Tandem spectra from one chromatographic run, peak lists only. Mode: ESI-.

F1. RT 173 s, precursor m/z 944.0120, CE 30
    MZ 202.079 INT 673
    MZ 498.324 INT 704
    MZ 498.990 INT 761
    MZ 515.992 INT 924
    MZ 516.657 INT 999
    MZ 517.323 INT 785
    MZ 551.327 INT 759
    MZ 551.993 INT 897
    MZ 552.658 INT 806
    MZ 553.323 INT 578

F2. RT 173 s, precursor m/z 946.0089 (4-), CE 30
    MZ 202.079 INT 999
    MZ 203.087 INT 819
    MZ 641.662 INT 275
    MZ 642.329 INT 355
    MZ 642.991 INT 339
    MZ 659.331 INT 268
    MZ 660.662 INT 329
    MZ 661.327 INT 281
    MZ 696.002 INT 290
    MZ 696.660 INT 323

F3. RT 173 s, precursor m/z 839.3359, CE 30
    MZ 140.977 INT 89
    MZ 142.973 INT 91
    MZ 202.079 INT 999
    MZ 203.086 INT 535
    MZ 253.218 INT 66
    MZ 327.235 INT 67
    MZ 462.992 INT 78
    MZ 463.989 INT 73
    MZ 464.985 INT 96
    MZ 490.490 INT 75

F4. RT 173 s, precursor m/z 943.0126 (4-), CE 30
    MZ 640.333 INT 804
    MZ 640.999 INT 709
    MZ 657.333 INT 623
    MZ 657.999 INT 828
    MZ 658.666 INT 769
    MZ 659.330 INT 611
    MZ 676.334 INT 681
    MZ 693.335 INT 902
    MZ 694.000 INT 999
    MZ 694.666 INT 875

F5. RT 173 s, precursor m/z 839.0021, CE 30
    MZ 140.976 INT 85
    MZ 142.973 INT 109
    MZ 202.079 INT 999
    MZ 203.086 INT 503
    MZ 253.217 INT 89
    MZ 462.988 INT 102
    MZ 463.988 INT 92
    MZ 489.487 INT 85
    MZ 490.487 INT 91
    MZ 499.658 INT 93

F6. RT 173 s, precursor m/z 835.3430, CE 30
    MZ 140.976 INT 91
    MZ 202.079 INT 999
    MZ 203.086 INT 481
    MZ 460.994 INT 55
    MZ 461.992 INT 73
    MZ 462.991 INT 64
    MZ 488.489 INT 90
    MZ 489.492 INT 73
    MZ 498.327 INT 57
    MZ 515.991 INT 78

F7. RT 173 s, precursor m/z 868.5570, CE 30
    MZ 168.043 INT 76
    MZ 202.079 INT 999
    MZ 203.086 INT 488
    MZ 281.249 INT 701
    MZ 282.253 INT 144
    MZ 283.245 INT 85
    MZ 283.265 INT 74
    MZ 327.233 INT 327
    MZ 328.235 INT 100
    MZ 329.248 INT 313

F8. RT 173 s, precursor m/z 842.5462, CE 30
    MZ 202.079 INT 180
    MZ 255.233 INT 164
    MZ 281.248 INT 617
    MZ 282.252 INT 91
    MZ 301.217 INT 238
    MZ 303.233 INT 999
    MZ 304.236 INT 116
    MZ 327.233 INT 93
    MZ 329.248 INT 130
    MZ 506.326 INT 85

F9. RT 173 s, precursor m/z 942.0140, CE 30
    MZ 202.079 INT 999
    MZ 203.086 INT 455
    MZ 497.663 INT 62
    MZ 514.665 INT 69
    MZ 515.327 INT 69
    MZ 515.991 INT 82
    MZ 550.663 INT 86
    MZ 551.326 INT 110
    MZ 551.996 INT 82
    MZ 586.664 INT 63

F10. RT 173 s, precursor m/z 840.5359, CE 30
    MZ 140.976 INT 73
    MZ 202.079 INT 999
    MZ 203.086 INT 469
    MZ 253.217 INT 104
    MZ 255.233 INT 269
    MZ 257.227 INT 78
    MZ 281.248 INT 228
    MZ 283.243 INT 110
    MZ 301.217 INT 301
    MZ 327.232 INT 209

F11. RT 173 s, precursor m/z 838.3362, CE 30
    MZ 140.976 INT 98
    MZ 142.973 INT 120
    MZ 202.079 INT 999
    MZ 203.086 INT 450
    MZ 253.217 INT 127
    MZ 463.987 INT 130
    MZ 489.491 INT 105
    MZ 490.491 INT 103
    MZ 498.989 INT 94
    MZ 499.653 INT 95

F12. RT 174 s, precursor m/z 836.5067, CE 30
    MZ 140.976 INT 385
    MZ 142.973 INT 329
    MZ 202.079 INT 999
    MZ 203.086 INT 494
    MZ 461.990 INT 416
    MZ 462.989 INT 467
    MZ 463.987 INT 308
    MZ 489.489 INT 353
    MZ 497.658 INT 314
    MZ 515.992 INT 327

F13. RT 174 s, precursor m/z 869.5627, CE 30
    MZ 168.044 INT 66
    MZ 202.079 INT 999
    MZ 203.086 INT 446
    MZ 281.249 INT 645
    MZ 282.251 INT 189
    MZ 283.271 INT 107
    MZ 327.233 INT 174
    MZ 328.238 INT 73
    MZ 329.249 INT 508
    MZ 330.252 INT 128

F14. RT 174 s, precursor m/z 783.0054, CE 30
    MZ 140.975 INT 31
    MZ 202.079 INT 999
    MZ 203.086 INT 574
    MZ 253.218 INT 69
    MZ 255.234 INT 57
    MZ 269.212 INT 34
    MZ 281.248 INT 76
    MZ 462.991 INT 48

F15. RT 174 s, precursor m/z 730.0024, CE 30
    MZ 140.976 INT 41
    MZ 142.974 INT 40
    MZ 201.070 INT 45
    MZ 202.079 INT 999
    MZ 203.086 INT 486
    MZ 281.250 INT 38
    MZ 407.995 INT 38
    MZ 408.989 INT 34
    MZ 409.990 INT 42

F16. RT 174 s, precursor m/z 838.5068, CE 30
    MZ 140.976 INT 319
    MZ 142.973 INT 385
    MZ 202.079 INT 999
    MZ 203.087 INT 559
    MZ 253.217 INT 643
    MZ 462.989 INT 352
    MZ 463.988 INT 324
    MZ 464.985 INT 256
    MZ 490.489 INT 271
    MZ 500.321 INT 264

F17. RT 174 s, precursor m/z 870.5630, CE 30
    MZ 202.079 INT 999
    MZ 203.086 INT 492
    MZ 224.070 INT 39
    MZ 281.249 INT 362
    MZ 282.251 INT 116
    MZ 283.266 INT 131
    MZ 285.259 INT 37
    MZ 327.232 INT 49
    MZ 329.249 INT 423
    MZ 330.253 INT 128

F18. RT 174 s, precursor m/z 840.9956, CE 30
    MZ 168.043 INT 151
    MZ 202.079 INT 999
    MZ 203.086 INT 518
    MZ 253.218 INT 175
    MZ 255.233 INT 659
    MZ 257.228 INT 208
    MZ 281.249 INT 628
    MZ 283.243 INT 295
    MZ 301.217 INT 793
    MZ 327.233 INT 507

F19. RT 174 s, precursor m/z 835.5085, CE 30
    MZ 140.976 INT 103
    MZ 142.974 INT 65
    MZ 202.079 INT 999
    MZ 203.086 INT 533
    MZ 461.992 INT 92
    MZ 462.989 INT 100
    MZ 488.492 INT 103
    MZ 489.490 INT 72
    MZ 497.659 INT 82
    MZ 515.992 INT 72

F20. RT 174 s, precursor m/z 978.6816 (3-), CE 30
    MZ 202.079 INT 867
    MZ 203.086 INT 619
    MZ 479.990 INT 359
    MZ 480.657 INT 582
    MZ 481.321 INT 323
    MZ 496.994 INT 470
    MZ 497.659 INT 864
    MZ 498.325 INT 999
    MZ 498.989 INT 752
    MZ 499.655 INT 379

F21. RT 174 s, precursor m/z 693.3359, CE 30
    MZ 140.976 INT 51
    MZ 142.973 INT 37
    MZ 202.079 INT 999
    MZ 203.086 INT 533
    MZ 353.990 INT 42
    MZ 354.985 INT 67
    MZ 355.985 INT 54
    MZ 356.981 INT 39
    MZ 407.989 INT 34
    MZ 408.988 INT 39

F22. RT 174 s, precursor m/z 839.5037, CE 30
    MZ 202.079 INT 999
    MZ 203.086 INT 498
    MZ 253.218 INT 314
    MZ 255.233 INT 347
    MZ 257.229 INT 111
    MZ 281.249 INT 241
    MZ 283.243 INT 197
    MZ 301.217 INT 384
    MZ 327.233 INT 368
    MZ 490.494 INT 102

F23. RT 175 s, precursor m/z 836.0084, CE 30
    MZ 140.976 INT 870
    MZ 142.973 INT 629
    MZ 202.079 INT 924
    MZ 460.991 INT 605
    MZ 461.990 INT 823
    MZ 462.989 INT 999
    MZ 488.492 INT 759
    MZ 489.491 INT 778
    MZ 497.658 INT 711
    MZ 515.993 INT 584

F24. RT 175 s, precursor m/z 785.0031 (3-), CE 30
    MZ 202.079 INT 999
    MZ 203.087 INT 634
    MZ 253.216 INT 74
    MZ 281.250 INT 86
    MZ 409.986 INT 77
    MZ 461.992 INT 84
    MZ 462.990 INT 74
    MZ 489.494 INT 82
    MZ 490.493 INT 103
    MZ 500.323 INT 105

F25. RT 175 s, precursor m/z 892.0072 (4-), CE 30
    MZ 202.079 INT 999
    MZ 203.086 INT 841
    MZ 570.327 INT 103
    MZ 587.996 INT 101
    MZ 588.662 INT 96
    MZ 589.991 INT 106
    MZ 605.673 INT 105
    MZ 606.332 INT 85
    MZ 607.001 INT 87
    MZ 624.660 INT 89

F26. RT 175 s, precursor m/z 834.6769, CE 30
    MZ 87.973 INT 87
    MZ 140.976 INT 113
    MZ 202.079 INT 999
    MZ 203.086 INT 464
    MZ 281.249 INT 102
    MZ 283.265 INT 102
    MZ 460.993 INT 98
    MZ 461.991 INT 106
    MZ 488.497 INT 158
    MZ 489.490 INT 120

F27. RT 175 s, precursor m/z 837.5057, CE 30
    MZ 140.976 INT 487
    MZ 142.973 INT 456
    MZ 202.079 INT 794
    MZ 253.217 INT 999
    MZ 327.234 INT 396
    MZ 462.990 INT 608
    MZ 463.988 INT 497
    MZ 489.491 INT 388
    MZ 490.490 INT 555
    MZ 498.991 INT 394

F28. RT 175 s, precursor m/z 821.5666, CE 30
    MZ 168.043 INT 34
    MZ 202.079 INT 136
    MZ 203.086 INT 66
    MZ 279.233 INT 39
    MZ 281.249 INT 999
    MZ 282.252 INT 261
    MZ 506.325 INT 31

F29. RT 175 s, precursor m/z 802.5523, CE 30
    MZ 202.079 INT 661
    MZ 203.086 INT 368
    MZ 277.218 INT 144
    MZ 279.233 INT 204
    MZ 301.217 INT 242
    MZ 302.220 INT 113
    MZ 303.233 INT 999
    MZ 304.237 INT 122
    MZ 305.249 INT 110
    MZ 466.331 INT 209

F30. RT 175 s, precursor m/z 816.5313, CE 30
    MZ 202.079 INT 444
    MZ 203.086 INT 222
    MZ 253.216 INT 87
    MZ 255.233 INT 489
    MZ 259.244 INT 88
    MZ 277.217 INT 139
    MZ 281.249 INT 123
    MZ 301.217 INT 142
    MZ 303.233 INT 999
    MZ 304.236 INT 138

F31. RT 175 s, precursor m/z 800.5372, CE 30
    MZ 202.079 INT 132
    MZ 257.228 INT 200
    MZ 277.217 INT 69
    MZ 301.218 INT 999
    MZ 302.221 INT 142
    MZ 303.233 INT 227
    MZ 448.319 INT 83
    MZ 461.990 INT 67
    MZ 466.330 INT 248
    MZ 750.544 INT 70

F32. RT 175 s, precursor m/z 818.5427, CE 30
    MZ 202.079 INT 595
    MZ 203.086 INT 286
    MZ 255.232 INT 466
    MZ 277.216 INT 153
    MZ 279.233 INT 999
    MZ 280.237 INT 115
    MZ 281.249 INT 663
    MZ 303.233 INT 696
    MZ 304.237 INT 286
    MZ 305.248 INT 274

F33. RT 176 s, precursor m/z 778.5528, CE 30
    MZ 202.079 INT 639
    MZ 203.086 INT 334
    MZ 253.217 INT 920
    MZ 254.220 INT 188
    MZ 279.233 INT 213
    MZ 281.249 INT 999
    MZ 282.252 INT 107
    MZ 329.250 INT 76
    MZ 464.311 INT 105
    MZ 728.555 INT 98

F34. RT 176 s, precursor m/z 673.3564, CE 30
    MZ 129.019 INT 42
    MZ 171.103 INT 72
    MZ 202.079 INT 999
    MZ 203.086 INT 453
    MZ 253.216 INT 42
    MZ 331.029 INT 30
    MZ 536.219 INT 32

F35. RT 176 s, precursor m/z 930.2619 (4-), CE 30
    MZ 202.079 INT 999
    MZ 203.087 INT 749
    MZ 605.672 INT 160
    MZ 622.670 INT 240
    MZ 623.336 INT 176
    MZ 640.332 INT 160
    MZ 641.009 INT 171
    MZ 641.671 INT 227
    MZ 658.007 INT 205
    MZ 658.668 INT 162

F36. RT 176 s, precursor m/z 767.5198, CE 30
    MZ 202.079 INT 492
    MZ 203.086 INT 240
    MZ 227.201 INT 74
    MZ 253.217 INT 999
    MZ 254.221 INT 233
    MZ 255.233 INT 459
    MZ 256.236 INT 121
    MZ 279.232 INT 103
    MZ 281.248 INT 219
    MZ 303.233 INT 103

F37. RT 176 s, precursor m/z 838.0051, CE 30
    MZ 140.976 INT 408
    MZ 142.973 INT 420
    MZ 202.079 INT 618
    MZ 253.217 INT 999
    MZ 462.989 INT 516
    MZ 463.987 INT 434
    MZ 489.491 INT 363
    MZ 490.491 INT 408
    MZ 498.324 INT 384
    MZ 498.990 INT 392

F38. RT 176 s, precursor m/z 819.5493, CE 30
    MZ 168.043 INT 32
    MZ 202.079 INT 56
    MZ 255.233 INT 30
    MZ 279.233 INT 177
    MZ 280.236 INT 36
    MZ 281.249 INT 999
    MZ 303.233 INT 34
    MZ 506.325 INT 44

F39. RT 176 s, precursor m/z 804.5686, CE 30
    MZ 202.079 INT 953
    MZ 203.086 INT 505
    MZ 277.218 INT 119
    MZ 279.233 INT 999
    MZ 280.238 INT 131
    MZ 281.248 INT 571
    MZ 303.233 INT 517
    MZ 304.236 INT 188
    MZ 305.249 INT 390
    MZ 466.330 INT 165

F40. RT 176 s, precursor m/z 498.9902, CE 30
    MZ 70.946 INT 76
    MZ 72.943 INT 57
    MZ 140.976 INT 82
    MZ 142.973 INT 67
    MZ 193.979 INT 57
    MZ 195.976 INT 93
    MZ 197.973 INT 58
    MZ 202.079 INT 999
    MZ 203.086 INT 456
    MZ 284.267 INT 42

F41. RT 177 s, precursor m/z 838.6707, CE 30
    MZ 94.925 INT 327
    MZ 142.973 INT 411
    MZ 202.079 INT 711
    MZ 203.086 INT 375
    MZ 253.217 INT 999
    MZ 327.232 INT 398
    MZ 462.989 INT 384
    MZ 463.988 INT 335
    MZ 489.490 INT 368
    MZ 490.488 INT 320

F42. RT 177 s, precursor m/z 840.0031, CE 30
    MZ 202.079 INT 894
    MZ 203.086 INT 501
    MZ 253.217 INT 999
    MZ 255.233 INT 802
    MZ 257.227 INT 160
    MZ 281.248 INT 488
    MZ 283.243 INT 344
    MZ 301.217 INT 658
    MZ 327.232 INT 570
    MZ 329.249 INT 478

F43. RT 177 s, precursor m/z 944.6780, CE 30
    MZ 202.079 INT 999
    MZ 203.086 INT 509
    MZ 515.994 INT 247
    MZ 516.656 INT 204
    MZ 517.321 INT 234
    MZ 517.987 INT 247
    MZ 551.330 INT 229
    MZ 551.993 INT 349
    MZ 552.661 INT 322
    MZ 553.324 INT 314

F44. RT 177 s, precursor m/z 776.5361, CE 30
    MZ 202.079 INT 799
    MZ 203.087 INT 426
    MZ 251.202 INT 61
    MZ 253.217 INT 999
    MZ 254.221 INT 113
    MZ 277.219 INT 106
    MZ 279.233 INT 418
    MZ 281.252 INT 54
    MZ 490.331 INT 100
    MZ 726.549 INT 68

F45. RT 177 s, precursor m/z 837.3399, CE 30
    MZ 92.928 INT 639
    MZ 140.976 INT 605
    MZ 142.973 INT 532
    MZ 202.079 INT 999
    MZ 203.086 INT 542
    MZ 461.989 INT 458
    MZ 462.988 INT 738
    MZ 463.988 INT 449
    MZ 490.490 INT 511
    MZ 498.323 INT 418

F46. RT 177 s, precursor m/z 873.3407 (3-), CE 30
    MZ 202.079 INT 999
    MZ 203.087 INT 630
    MZ 329.248 INT 135
    MZ 409.987 INT 103
    MZ 427.655 INT 157
    MZ 428.320 INT 101
    MZ 444.660 INT 145
    MZ 445.324 INT 131
    MZ 445.989 INT 93
    MZ 463.655 INT 90

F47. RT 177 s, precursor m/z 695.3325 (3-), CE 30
    MZ 202.079 INT 999
    MZ 203.087 INT 552
    MZ 355.987 INT 122
    MZ 382.487 INT 107
    MZ 384.485 INT 97
    MZ 408.991 INT 171
    MZ 436.491 INT 134
    MZ 437.487 INT 98
    MZ 462.992 INT 161
    MZ 463.992 INT 159

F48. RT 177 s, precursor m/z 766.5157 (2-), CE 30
    MZ 202.079 INT 55
    MZ 227.202 INT 78
    MZ 253.217 INT 999
    MZ 254.221 INT 137
    MZ 255.233 INT 397
    MZ 281.248 INT 162
    MZ 303.233 INT 93
    MZ 480.309 INT 63
    MZ 716.524 INT 178
    MZ 717.527 INT 56

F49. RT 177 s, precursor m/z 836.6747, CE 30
    MZ 92.928 INT 125
    MZ 140.977 INT 98
    MZ 202.079 INT 999
    MZ 203.086 INT 459
    MZ 461.989 INT 86
    MZ 462.988 INT 101
    MZ 463.986 INT 81
    MZ 488.492 INT 130
    MZ 489.493 INT 74
    MZ 490.488 INT 92

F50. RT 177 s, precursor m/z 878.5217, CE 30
    MZ 92.928 INT 999
    MZ 94.925 INT 228
    MZ 202.079 INT 846
    MZ 203.086 INT 467
    MZ 281.251 INT 35
    MZ 499.656 INT 43

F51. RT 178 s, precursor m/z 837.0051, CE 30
    MZ 92.928 INT 179
    MZ 140.976 INT 77
    MZ 202.079 INT 999
    MZ 203.086 INT 469
    MZ 281.249 INT 78
    MZ 461.991 INT 79
    MZ 462.987 INT 133
    MZ 489.491 INT 89
    MZ 498.993 INT 69
    MZ 499.659 INT 62

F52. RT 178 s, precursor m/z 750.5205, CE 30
    MZ 202.079 INT 446
    MZ 203.086 INT 223
    MZ 251.201 INT 53
    MZ 253.217 INT 999
    MZ 254.221 INT 110
    MZ 446.306 INT 36
    MZ 464.315 INT 107
    MZ 700.535 INT 50

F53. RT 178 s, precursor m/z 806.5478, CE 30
    MZ 202.079 INT 305
    MZ 203.086 INT 159
    MZ 267.233 INT 613
    MZ 268.236 INT 63
    MZ 279.233 INT 181
    MZ 280.235 INT 52
    MZ 281.249 INT 999
    MZ 282.252 INT 104
    MZ 492.347 INT 38
    MZ 756.576 INT 53

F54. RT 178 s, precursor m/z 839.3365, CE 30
    MZ 92.928 INT 552
    MZ 94.925 INT 588
    MZ 142.973 INT 372
    MZ 202.079 INT 826
    MZ 203.087 INT 410
    MZ 253.218 INT 999
    MZ 255.233 INT 338
    MZ 327.233 INT 312
    MZ 463.990 INT 331
    MZ 464.986 INT 306

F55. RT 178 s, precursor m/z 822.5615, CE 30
    MZ 92.928 INT 97
    MZ 168.044 INT 31
    MZ 202.079 INT 479
    MZ 203.086 INT 240
    MZ 281.248 INT 999
    MZ 282.252 INT 783
    MZ 283.257 INT 221
    MZ 284.264 INT 39
    MZ 507.329 INT 32

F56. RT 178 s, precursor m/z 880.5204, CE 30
    MZ 92.928 INT 264
    MZ 94.925 INT 662
    MZ 96.923 INT 32
    MZ 108.902 INT 74
    MZ 202.079 INT 999
    MZ 203.086 INT 545
    MZ 281.249 INT 43

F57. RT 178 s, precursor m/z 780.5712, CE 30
    MZ 202.079 INT 121
    MZ 241.217 INT 109
    MZ 253.217 INT 825
    MZ 254.221 INT 200
    MZ 255.233 INT 309
    MZ 267.233 INT 222
    MZ 279.233 INT 126
    MZ 281.248 INT 999
    MZ 282.252 INT 138
    MZ 730.571 INT 106

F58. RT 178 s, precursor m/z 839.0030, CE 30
    MZ 92.928 INT 157
    MZ 94.925 INT 135
    MZ 140.977 INT 51
    MZ 142.973 INT 82
    MZ 202.079 INT 999
    MZ 203.086 INT 442
    MZ 253.218 INT 50
    MZ 463.987 INT 84
    MZ 491.489 INT 46
    MZ 517.991 INT 62

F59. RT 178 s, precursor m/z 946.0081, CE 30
    MZ 135.946 INT 59
    MZ 202.079 INT 999
    MZ 203.086 INT 537
    MZ 499.657 INT 73
    MZ 517.322 INT 96
    MZ 517.993 INT 82
    MZ 551.998 INT 88
    MZ 552.661 INT 81
    MZ 553.321 INT 104
    MZ 589.326 INT 71

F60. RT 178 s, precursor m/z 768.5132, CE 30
    MZ 202.079 INT 433
    MZ 203.087 INT 219
    MZ 227.202 INT 79
    MZ 253.217 INT 999
    MZ 254.220 INT 307
    MZ 255.233 INT 513
    MZ 256.236 INT 129
    MZ 279.233 INT 293
    MZ 281.249 INT 300
    MZ 282.252 INT 69

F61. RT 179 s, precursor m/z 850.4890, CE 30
    MZ 92.928 INT 999
    MZ 94.925 INT 42
    MZ 202.079 INT 643
    MZ 203.087 INT 330
    MZ 281.249 INT 66
    MZ 498.991 INT 32

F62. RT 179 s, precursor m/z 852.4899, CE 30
    MZ 92.928 INT 999
    MZ 94.925 INT 956
    MZ 94.981 INT 44
    MZ 108.902 INT 50
    MZ 202.079 INT 890
    MZ 203.086 INT 473
    MZ 281.251 INT 66
    MZ 500.979 INT 32

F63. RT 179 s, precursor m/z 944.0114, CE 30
    MZ 184.939 INT 82
    MZ 202.079 INT 999
    MZ 203.087 INT 528
    MZ 515.326 INT 77
    MZ 516.660 INT 73
    MZ 551.332 INT 121
    MZ 551.988 INT 100
    MZ 552.659 INT 145
    MZ 553.327 INT 99
    MZ 587.337 INT 95

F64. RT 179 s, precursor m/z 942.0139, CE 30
    MZ 135.945 INT 50
    MZ 184.939 INT 56
    MZ 202.079 INT 999
    MZ 203.087 INT 463
    MZ 515.327 INT 42
    MZ 515.997 INT 38
    MZ 549.997 INT 33
    MZ 550.668 INT 49
    MZ 551.331 INT 62
    MZ 552.000 INT 39

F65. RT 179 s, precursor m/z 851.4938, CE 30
    MZ 92.928 INT 999
    MZ 94.925 INT 365
    MZ 202.079 INT 601
    MZ 203.086 INT 307
    MZ 253.218 INT 30
    MZ 281.249 INT 51

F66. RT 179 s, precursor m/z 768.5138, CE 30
    MZ 168.043 INT 65
    MZ 202.079 INT 55
    MZ 227.202 INT 77
    MZ 253.217 INT 999
    MZ 254.221 INT 366
    MZ 255.233 INT 503
    MZ 256.236 INT 161
    MZ 279.233 INT 131
    MZ 281.249 INT 669
    MZ 282.252 INT 81

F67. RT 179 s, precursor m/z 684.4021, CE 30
    MZ 171.103 INT 904
    MZ 172.106 INT 56
    MZ 202.079 INT 999
    MZ 203.086 INT 481
    MZ 224.070 INT 46
    MZ 253.218 INT 130
    MZ 255.233 INT 405
    MZ 256.237 INT 46
    MZ 480.309 INT 69
    MZ 634.410 INT 59

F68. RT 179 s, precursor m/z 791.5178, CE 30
    MZ 168.043 INT 43
    MZ 202.079 INT 50
    MZ 224.070 INT 32
    MZ 253.217 INT 999
    MZ 255.233 INT 65
    MZ 277.217 INT 44
    MZ 279.233 INT 220
    MZ 281.249 INT 733
    MZ 506.325 INT 41
    MZ 742.539 INT 59

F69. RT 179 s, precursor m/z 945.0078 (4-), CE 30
    MZ 202.079 INT 999
    MZ 203.087 INT 781
    MZ 641.000 INT 176
    MZ 658.671 INT 173
    MZ 659.328 INT 203
    MZ 677.008 INT 166
    MZ 677.663 INT 258
    MZ 694.667 INT 266
    MZ 695.332 INT 208
    MZ 695.996 INT 200

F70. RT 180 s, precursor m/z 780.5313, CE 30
    MZ 202.079 INT 203
    MZ 241.217 INT 181
    MZ 253.217 INT 974
    MZ 254.221 INT 227
    MZ 255.233 INT 491
    MZ 267.233 INT 795
    MZ 268.236 INT 145
    MZ 279.233 INT 134
    MZ 281.248 INT 999
    MZ 282.252 INT 120

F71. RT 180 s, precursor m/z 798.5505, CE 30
    MZ 202.079 INT 741
    MZ 203.086 INT 380
    MZ 253.217 INT 119
    MZ 254.221 INT 85
    MZ 255.233 INT 500
    MZ 256.236 INT 359
    MZ 257.241 INT 58
    MZ 281.249 INT 999
    MZ 282.252 INT 808
    MZ 283.255 INT 238

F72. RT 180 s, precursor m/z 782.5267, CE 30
    MZ 202.079 INT 188
    MZ 241.217 INT 217
    MZ 253.217 INT 585
    MZ 254.221 INT 268
    MZ 255.233 INT 640
    MZ 256.236 INT 190
    MZ 267.233 INT 793
    MZ 268.236 INT 289
    MZ 281.249 INT 999
    MZ 282.252 INT 353

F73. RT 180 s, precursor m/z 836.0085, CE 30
    MZ 92.928 INT 123
    MZ 140.977 INT 81
    MZ 142.974 INT 48
    MZ 202.079 INT 999
    MZ 203.086 INT 453
    MZ 460.993 INT 51
    MZ 461.994 INT 49
    MZ 462.997 INT 61
    MZ 488.493 INT 60
    MZ 489.493 INT 78

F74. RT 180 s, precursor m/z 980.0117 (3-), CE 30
    MZ 202.079 INT 999
    MZ 203.086 INT 831
    MZ 462.326 INT 107
    MZ 480.655 INT 107
    MZ 481.324 INT 102
    MZ 497.656 INT 138
    MZ 498.328 INT 180
    MZ 498.991 INT 196
    MZ 499.658 INT 126
    MZ 516.665 INT 78

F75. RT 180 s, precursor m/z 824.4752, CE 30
    MZ 92.928 INT 999
    MZ 94.925 INT 221
    MZ 202.079 INT 102
    MZ 203.086 INT 58
    MZ 253.217 INT 44
    MZ 281.249 INT 738
    MZ 282.252 INT 516
    MZ 283.258 INT 132

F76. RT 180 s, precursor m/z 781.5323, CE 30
    MZ 202.079 INT 352
    MZ 203.086 INT 198
    MZ 241.217 INT 252
    MZ 253.217 INT 803
    MZ 254.221 INT 264
    MZ 255.233 INT 556
    MZ 267.233 INT 924
    MZ 268.236 INT 259
    MZ 281.249 INT 999
    MZ 282.252 INT 271

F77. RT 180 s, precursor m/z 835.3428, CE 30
    MZ 92.928 INT 93
    MZ 140.976 INT 97
    MZ 202.055 INT 58
    MZ 202.079 INT 999
    MZ 203.086 INT 530
    MZ 281.250 INT 82
    MZ 283.265 INT 90
    MZ 461.996 INT 55
    MZ 462.988 INT 59
    MZ 488.494 INT 74

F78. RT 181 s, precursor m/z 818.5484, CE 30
    MZ 202.079 INT 95
    MZ 253.217 INT 143
    MZ 255.233 INT 129
    MZ 277.217 INT 139
    MZ 279.233 INT 999
    MZ 280.236 INT 99
    MZ 281.248 INT 610
    MZ 282.252 INT 76
    MZ 303.233 INT 69
    MZ 305.248 INT 201

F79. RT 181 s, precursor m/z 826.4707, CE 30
    MZ 92.928 INT 370
    MZ 94.925 INT 999
    MZ 96.923 INT 48
    MZ 108.903 INT 56
    MZ 201.071 INT 30
    MZ 202.079 INT 706
    MZ 202.102 INT 31
    MZ 203.087 INT 397
    MZ 253.219 INT 53
    MZ 281.251 INT 46

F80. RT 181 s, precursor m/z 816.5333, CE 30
    MZ 171.103 INT 81
    MZ 202.079 INT 999
    MZ 203.086 INT 468
    MZ 253.219 INT 93
    MZ 255.233 INT 181
    MZ 277.217 INT 336
    MZ 279.235 INT 76
    MZ 281.249 INT 180
    MZ 303.233 INT 210
    MZ 305.250 INT 79

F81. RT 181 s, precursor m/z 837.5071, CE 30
    MZ 92.928 INT 201
    MZ 108.902 INT 155
    MZ 140.976 INT 80
    MZ 142.974 INT 92
    MZ 202.079 INT 999
    MZ 203.086 INT 479
    MZ 461.990 INT 72
    MZ 462.990 INT 82
    MZ 490.487 INT 113
    MZ 498.327 INT 88

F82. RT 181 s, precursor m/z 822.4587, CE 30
    MZ 92.928 INT 139
    MZ 202.079 INT 186
    MZ 203.086 INT 90
    MZ 279.233 INT 39
    MZ 281.249 INT 999
    MZ 282.252 INT 363
    MZ 283.258 INT 61
    MZ 506.324 INT 33

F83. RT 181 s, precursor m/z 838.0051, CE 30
    MZ 92.928 INT 739
    MZ 108.902 INT 742
    MZ 140.976 INT 376
    MZ 142.973 INT 398
    MZ 202.079 INT 999
    MZ 203.087 INT 489
    MZ 462.989 INT 548
    MZ 463.987 INT 368
    MZ 489.491 INT 339
    MZ 490.490 INT 362

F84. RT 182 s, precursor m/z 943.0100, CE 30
    MZ 202.079 INT 999
    MZ 203.086 INT 504
    MZ 498.326 INT 54
    MZ 515.331 INT 52
    MZ 515.995 INT 101
    MZ 516.660 INT 84
    MZ 550.664 INT 99
    MZ 551.994 INT 94
    MZ 552.659 INT 83
    MZ 569.662 INT 54

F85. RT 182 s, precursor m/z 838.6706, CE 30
    MZ 92.928 INT 799
    MZ 108.902 INT 999
    MZ 140.976 INT 334
    MZ 142.973 INT 365
    MZ 202.079 INT 837
    MZ 203.086 INT 448
    MZ 462.990 INT 335
    MZ 463.988 INT 392
    MZ 464.987 INT 357
    MZ 491.487 INT 331

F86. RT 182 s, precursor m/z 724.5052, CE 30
    MZ 202.079 INT 999
    MZ 203.086 INT 476
    MZ 225.186 INT 323
    MZ 227.201 INT 200
    MZ 253.217 INT 244
    MZ 279.234 INT 47
    MZ 281.249 INT 731
    MZ 282.253 INT 82
    MZ 410.270 INT 75
    MZ 674.517 INT 95

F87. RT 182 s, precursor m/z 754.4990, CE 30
    MZ 202.079 INT 268
    MZ 203.086 INT 120
    MZ 227.201 INT 107
    MZ 239.202 INT 51
    MZ 241.217 INT 220
    MZ 253.217 INT 999
    MZ 254.220 INT 311
    MZ 255.232 INT 183
    MZ 267.233 INT 94
    MZ 466.332 INT 58

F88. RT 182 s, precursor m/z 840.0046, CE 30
    MZ 92.928 INT 68
    MZ 94.925 INT 79
    MZ 108.902 INT 518
    MZ 110.900 INT 95
    MZ 202.055 INT 56
    MZ 202.079 INT 999
    MZ 203.086 INT 486
    MZ 253.218 INT 108
    MZ 464.986 INT 95
    MZ 490.491 INT 53

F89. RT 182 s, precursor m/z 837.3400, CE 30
    MZ 92.928 INT 764
    MZ 140.976 INT 691
    MZ 142.973 INT 597
    MZ 202.079 INT 999
    MZ 203.086 INT 558
    MZ 461.990 INT 621
    MZ 462.989 INT 702
    MZ 463.987 INT 553
    MZ 489.491 INT 541
    MZ 490.489 INT 531

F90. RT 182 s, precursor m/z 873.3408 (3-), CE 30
    MZ 202.079 INT 999
    MZ 203.087 INT 661
    MZ 409.984 INT 85
    MZ 426.991 INT 74
    MZ 427.659 INT 88
    MZ 428.321 INT 132
    MZ 445.322 INT 102
    MZ 445.989 INT 107
    MZ 462.320 INT 79
    MZ 594.500 INT 72

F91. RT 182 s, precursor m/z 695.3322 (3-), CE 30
    MZ 171.103 INT 102
    MZ 202.079 INT 999
    MZ 203.087 INT 539
    MZ 253.217 INT 204
    MZ 356.984 INT 103
    MZ 408.989 INT 96
    MZ 409.987 INT 216
    MZ 435.493 INT 135
    MZ 437.489 INT 178
    MZ 463.989 INT 107

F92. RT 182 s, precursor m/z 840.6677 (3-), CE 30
    MZ 202.079 INT 999
    MZ 203.087 INT 649
    MZ 253.219 INT 139
    MZ 281.247 INT 61
    MZ 327.236 INT 71
    MZ 410.986 INT 72
    MZ 429.650 INT 109
    MZ 555.648 INT 58
    MZ 716.523 INT 89
    MZ 2329.401 INT 60

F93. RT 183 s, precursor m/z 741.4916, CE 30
    MZ 168.043 INT 67
    MZ 225.186 INT 57
    MZ 227.202 INT 999
    MZ 228.205 INT 238
    MZ 253.217 INT 783
    MZ 254.221 INT 246
    MZ 255.233 INT 566
    MZ 256.236 INT 115
    MZ 281.249 INT 101
    MZ 452.277 INT 42

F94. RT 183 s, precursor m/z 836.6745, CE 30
    MZ 92.928 INT 108
    MZ 140.976 INT 140
    MZ 202.079 INT 999
    MZ 203.087 INT 485
    MZ 461.992 INT 114
    MZ 462.990 INT 143
    MZ 463.990 INT 103
    MZ 487.496 INT 101
    MZ 488.496 INT 113
    MZ 515.997 INT 96

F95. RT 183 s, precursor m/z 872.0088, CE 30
    MZ 92.929 INT 87
    MZ 94.925 INT 35
    MZ 140.977 INT 46
    MZ 194.881 INT 35
    MZ 202.079 INT 999
    MZ 202.102 INT 54
    MZ 203.086 INT 455
    MZ 461.994 INT 45
    MZ 489.486 INT 34
    MZ 490.489 INT 37

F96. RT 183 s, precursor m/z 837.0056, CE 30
    MZ 92.928 INT 539
    MZ 140.976 INT 623
    MZ 142.973 INT 582
    MZ 202.079 INT 999
    MZ 203.086 INT 550
    MZ 461.990 INT 519
    MZ 462.989 INT 856
    MZ 463.986 INT 579
    MZ 489.491 INT 639
    MZ 490.490 INT 525

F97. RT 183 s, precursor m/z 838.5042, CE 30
    MZ 92.928 INT 197
    MZ 108.902 INT 154
    MZ 140.976 INT 137
    MZ 142.973 INT 153
    MZ 202.079 INT 999
    MZ 203.086 INT 507
    MZ 462.989 INT 161
    MZ 463.993 INT 109
    MZ 464.986 INT 127
    MZ 489.490 INT 92

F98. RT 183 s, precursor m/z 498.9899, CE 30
    MZ 70.946 INT 61
    MZ 72.943 INT 51
    MZ 87.973 INT 51
    MZ 140.976 INT 83
    MZ 142.973 INT 69
    MZ 195.976 INT 59
    MZ 202.079 INT 999
    MZ 202.102 INT 63
    MZ 203.086 INT 563
    MZ 248.980 INT 72

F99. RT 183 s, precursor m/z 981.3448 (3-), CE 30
    MZ 202.079 INT 999
    MZ 203.087 INT 598
    MZ 445.324 INT 86
    MZ 480.662 INT 102
    MZ 498.329 INT 190
    MZ 498.992 INT 169
    MZ 499.660 INT 231
    MZ 500.324 INT 245
    MZ 1735.144 INT 94
    MZ 2833.871 INT 95

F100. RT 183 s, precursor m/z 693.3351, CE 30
    MZ 140.976 INT 82
    MZ 142.973 INT 51
    MZ 202.055 INT 58
    MZ 202.079 INT 999
    MZ 202.102 INT 65
    MZ 203.086 INT 563
    MZ 354.988 INT 87
    MZ 355.984 INT 79
    MZ 356.984 INT 81
    MZ 435.489 INT 61

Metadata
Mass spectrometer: Thermo Orbitrap Exploris 120
Study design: Untargeted metabolomics of wild-type and CRISPR TIGAR-knockout HT-29 Cl.16E goblet-like colon cells grown in bicarbonate-free DMEM with dialyzed serum. The design compares knockout with wild type, three biological replicates each, to see effects on the pentose phosphate pathway.
Sample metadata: run type: pooled QC; chromatography: HILIC; ACQUITY UPLC BEH Amide (150 x 2.1 mm, 1.7 μm); material: Tumor cells
Title: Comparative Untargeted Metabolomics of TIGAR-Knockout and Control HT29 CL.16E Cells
